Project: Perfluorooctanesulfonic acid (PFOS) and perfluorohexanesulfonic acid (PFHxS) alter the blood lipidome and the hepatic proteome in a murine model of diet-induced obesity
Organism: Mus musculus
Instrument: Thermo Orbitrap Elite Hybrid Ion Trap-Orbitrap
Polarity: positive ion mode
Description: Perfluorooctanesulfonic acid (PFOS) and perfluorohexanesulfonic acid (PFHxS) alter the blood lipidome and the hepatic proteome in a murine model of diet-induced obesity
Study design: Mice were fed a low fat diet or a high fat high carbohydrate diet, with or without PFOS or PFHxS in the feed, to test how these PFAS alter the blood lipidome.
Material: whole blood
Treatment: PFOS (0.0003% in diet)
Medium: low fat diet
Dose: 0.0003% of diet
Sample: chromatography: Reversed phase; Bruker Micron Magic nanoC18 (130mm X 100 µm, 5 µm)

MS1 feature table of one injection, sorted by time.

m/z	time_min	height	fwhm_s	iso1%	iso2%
525.289	24.64	7.6e2	61	-	-
465.286	24.66	1.4e3	15	-	-
615.791	24.66	9.7e2	19	-	-
448.259	24.71	2.2e3	12	-	-
456.772	24.71	2.2e3	16	-	-
470.241	24.71	1.9e3	15	38	-
467.763	24.71	1.9e3	10	46	-
459.250	24.71	1.7e3	12	-	-
608.818	24.75	1.5e3	13	-	-
979.529	24.75	8.9e2	19	-	-
957.547	24.81	1.1e3	45	-	-
584.357	24.86	1.3e4	14	47	-
586.304	24.86	4.7e3	19	55	-
436.775	24.86	1.4e3	13	-	-
657.299	24.86	1.3e3	13	-	-
450.244	24.86	1.3e3	8	-	-
428.262	24.86	1.2e3	13	-	-
721.351	24.86	1.1e3	18	97	-
637.804	24.86	1.1e3	31	-	-
1001.574	24.86	1.1e3	39	59	-
626.813	24.92	2.0e3	30	-	-
607.308	24.92	1.8e3	35	85	-
640.281	24.92	1.4e3	23	53	-
615.822	24.92	1.4e3	40	82	-
635.326	24.92	1.2e3	39	-	-
430.888	24.95	1.4e4	7	-	-
432.885	24.95	9.2e3	24	12	49
428.891	24.95	6.0e3	16	-	-
452.870	24.95	3.3e3	7	-	-
454.867	24.95	2.9e3	7	-	-
413.077	24.95	1.9e3	36	-	-
1059.791	24.95	8.9e2	56	-	-
449.121	24.95	7.1e2	61	-	-
624.335	24.99	1.4e3	36	-	-
470.272	25.01	1.9e3	11	42	-
492.254	25.01	1.1e3	19	-	-
627.315	25.01	9.5e2	45	-	-
618.299	25.01	9.0e2	22	-	-
478.786	25.07	2.2e3	11	38	-
487.299	25.07	1.2e3	9	43	-
490.278	25.07	1.1e3	11	-	-
489.777	25.07	1.1e3	11	-	-
481.262	25.07	1.0e3	29	-	-
1045.600	25.07	8.6e2	40	61	-
616.302	25.07	6.9e2	21	-	-
611.325	25.11	1.4e4	16	67	-
608.317	25.11	4.4e3	16	60	-
456.865	25.11	1.4e3	12	-	-
679.313	25.11	9.7e2	36	-	-
465.143	25.13	1.5e3	83	-	-
654.861	25.13	7.7e2	25	-	-
458.788	25.17	1.7e3	8	-	-
450.275	25.17	1.6e3	10	-	-
657.339	25.17	1.3e3	24	51	-
469.779	25.17	1.1e3	8	-	-
472.257	25.17	9.1e2	7	-	-
569.315	25.17	7.0e2	67	-	-
646.348	25.21	2.0e3	18	48	-
640.312	25.21	1.1e3	21	-	-
461.265	25.21	8.0e2	10	-	-
625.237	25.21	7.3e2	24	-	-
629.322	25.25	2.5e3	18	70	-
648.826	25.25	2.1e3	21	66	-
637.835	25.25	1.9e3	31	67	-
659.816	25.25	1.2e3	19	60	-
662.294	25.30	1.5e3	15	61	-
701.326	25.30	8.2e2	34	-	-
659.286	25.30	7.8e2	19	-	-
633.338	25.37	1.5e4	18	59	-
628.383	25.37	1.2e4	18	62	-
630.330	25.37	3.5e3	18	64	-
500.799	25.37	1.7e3	13	46	-
356.074	25.42	1.9e3	30	-	-
689.158	25.42	1.6e3	20	53	29
671.341	25.42	9.9e2	56	-	-
681.830	25.42	9.6e2	39	59	-
688.197	25.42	8.6e2	34	-	-
701.828	25.42	8.1e2	22	-	-
668.361	25.47	1.4e3	42	68	-
659.848	25.51	2.0e3	26	58	-
472.288	25.51	1.1e3	20	-	-
684.307	25.51	9.2e2	28	91	-
480.801	25.51	9.2e2	11	-	-
491.261	25.51	7.2e2	8	-	-
442.301	25.51	7.0e2	104	-	-
651.335	25.53	1.9e3	27	73	-
676.875	25.53	8.1e2	20	-	-
655.351	25.58	7.9e3	23	78	-
652.343	25.58	2.2e3	18	77	-
670.839	25.58	1.6e3	28	32	-
775.705	25.58	1.3e3	19	117	-
679.352	25.58	1.2e3	29	-	-
361.139	25.58	1.2e3	12	-	-
662.326	25.58	9.5e2	45	77	-
652.874	25.63	1.4e4	18	55	-
644.360	25.63	1.3e4	18	59	-
650.396	25.63	1.0e4	16	59	-
514.298	25.69	9.9e2	7	-	-
692.852	25.74	1.3e3	30	78	-
494.301	25.76	1.3e3	18	-	-
